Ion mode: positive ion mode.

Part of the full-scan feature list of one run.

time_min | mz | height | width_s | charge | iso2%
6.61 | 293.610 | 8.7e3 | 2 | - | -
6.61 | 342.335 | 1.5e4 | 3 | 1 | -
6.62 | 452.373 | 3.0e4 | 3 | 1 | 6
6.63 | 483.288 | 5.1e4 | 3 | 2 | -
6.63 | 273.663 | 2.2e4 | 4 | 2 | -
6.63 | 443.248 | 2.1e4 | 4 | - | -
6.63 | 725.554 | 2.1e4 | 5 | 1 | 10
6.63 | 243.644 | 1.7e4 | 5 | 2 | -
6.63 | 965.563 | 1.6e4 | 3 | 1 | 13
6.63 | 446.303 | 1.0e4 | 4 | 1 | -
6.63 | 502.763 | 6.6e3 | 4 | 1 | -
6.63 | 632.218 | 5.8e3 | 3 | 1 | -
6.63 | 518.320 | 4.7e3 | 3 | - | -
6.63 | 464.703 | 6.4e4 | 3 | 1 | -
6.63 | 464.814 | 3.7e4 | 3 | 1 | -
6.63 | 292.300 | 3.1e4 | 4 | 1 | -
6.63 | 482.234 | 2.3e4 | 4 | - | -
6.63 | 273.667 | 2.2e4 | 3 | 2 | -
6.63 | 520.233 | 1.3e4 | 4 | 1 | 43
6.63 | 270.609 | 1.3e4 | 4 | 2 | -
6.63 | 441.208 | 1.2e4 | 4 | 1 | -
6.63 | 310.309 | 1.1e4 | 4 | 1 | -
6.63 | 565.253 | 1.0e4 | 5 | 1 | -
6.63 | 505.318 | 7.1e3 | 3 | 2 | -
6.63 | 390.275 | 6.3e3 | 3 | 1 | -
6.63 | 475.297 | 5.5e3 | 2 | 2 | -
6.63 | 471.283 | 4.6e3 | 2 | - | -
6.64 | 867.543 | 4.6e3 | 5 | - | -
6.64 | 528.341 | 3.0e4 | 3 | 1 | -
6.64 | 525.310 | 1.2e4 | 3 | 2 | -
6.64 | 586.326 | 9.9e3 | 3 | - | -
6.64 | 272.656 | 9.7e3 | 3 | - | -
6.64 | 511.279 | 7.4e3 | 1 | - | -
6.64 | 548.608 | 5.9e3 | 2 | - | -
6.64 | 504.260 | 5.4e3 | 3 | - | -
6.64 | 655.330 | 5.1e3 | 3 | - | -
6.65 | 293.662 | 2.8e4 | 3 | 2 | -
6.65 | 507.362 | 1.9e4 | 3 | - | -
6.65 | 485.278 | 8.6e3 | 2 | 2 | -
6.65 | 468.531 | 8.7e3 | 2 | - | -
6.65 | 632.322 | 5.8e3 | 3 | 1 | -
6.66 | 490.290 | 2.3e4 | 3 | 1 | -
6.66 | 450.295 | 2.0e4 | 3 | 1 | -
6.66 | 414.357 | 1.3e4 | 3 | 1 | -
6.66 | 463.213 | 6.4e3 | 3 | - | -
6.67 | 358.367 | 5.3e4 | 3 | 1 | 3
6.67 | 736.483 | 7.1e3 | 3 | 1 | -
6.67 | 665.470 | 4.8e3 | 3 | - | -
6.68 | 594.306 | 1.3e4 | 3 | 1 | -
6.68 | 473.264 | 5.3e3 | 3 | - | -
6.68 | 316.631 | 5.0e3 | 3 | - | -
6.68 | 274.656 | 4.0e4 | 3 | 2 | -
6.68 | 510.585 | 1.8e4 | 2 | - | -
6.68 | 239.969 | 4.6e3 | 5 | - | -
6.69 | 283.661 | 5.7e3 | 3 | - | -
6.69 | 528.306 | 6.6e3 | 2 | - | -
6.70 | 506.327 | 5.8e4 | 2 | 1 | -
6.70 | 368.352 | 5.8e4 | 3 | 1 | -
6.70 | 692.459 | 7.2e3 | 3 | 1 | -
6.70 | 309.278 | 5.2e3 | 3 | - | -
6.70 | 722.504 | 4.7e3 | 5 | 1 | -
6.71 | 371.275 | 5.9e4 | 3 | 1 | 2
6.71 | 305.269 | 4.8e4 | 3 | 1 | 3
6.71 | 349.295 | 3.4e4 | 3 | - | -
6.71 | 350.325 | 2.2e4 | 3 | 1 | -
6.71 | 151.096 | 9.7e3 | 3 | - | -
6.71 | 343.225 | 8.3e3 | 3 | 1 | -
6.71 | 394.350 | 5.6e3 | 4 | - | -
6.72 | 483.287 | 1.1e4 | 3 | 2 | -
6.72 | 270.605 | 6.0e3 | 5 | - | -
6.72 | 464.421 | 5.6e3 | 3 | - | -
6.72 | 465.537 | 4.8e3 | 3 | - | -
6.73 | 464.703 | 2.1e4 | 3 | - | -
6.73 | 228.233 | 1.5e4 | 3 | - | -
6.73 | 530.359 | 1.2e4 | 3 | - | -
6.73 | 245.635 | 1.1e4 | 5 | 2 | -
6.73 | 490.259 | 7.5e3 | 3 | - | -
6.73 | 243.647 | 7.1e3 | 2 | - | -
6.73 | 678.477 | 5.7e3 | 4 | - | -
6.73 | 648.431 | 5.6e3 | 4 | 1 | -
6.74 | 474.294 | 1.6e4 | 4 | 1 | -
6.74 | 447.215 | 5.0e3 | 4 | - | -
6.74 | 528.341 | 4.5e3 | 3 | - | -
6.75 | 634.451 | 8.0e3 | 4 | 1 | -
6.76 | 542.442 | 1.0e4 | 3 | 1 | -
6.77 | 590.426 | 9.1e3 | 4 | 1 | -
6.77 | 313.273 | 7.7e3 | 5 | 1 | -
6.77 | 523.231 | 6.6e3 | 5 | - | -
6.77 | 604.404 | 5.1e3 | 3 | 1 | -
6.78 | 494.322 | 1.9e4 | 6 | 1 | -
6.78 | 143.996 | 1.2e4 | 30 | - | -
6.78 | 507.268 | 5.4e3 | 2 | - | -
6.78 | 81.521 | 1.4e4 | 31 | - | -
6.78 | 217.107 | 4.7e3 | 5 | - | -
6.79 | 142.977 | 1.2e4 | 31 | - | -
6.79 | 546.399 | 7.7e3 | 5 | 1 | -
6.79 | 558.350 | 5.6e3 | 7 | - | -
6.80 | 536.370 | 2.9e4 | 4 | - | -
6.80 | 512.307 | 1.5e4 | 3 | 1 | -
6.80 | 534.391 | 1.1e4 | 3 | 1 | -
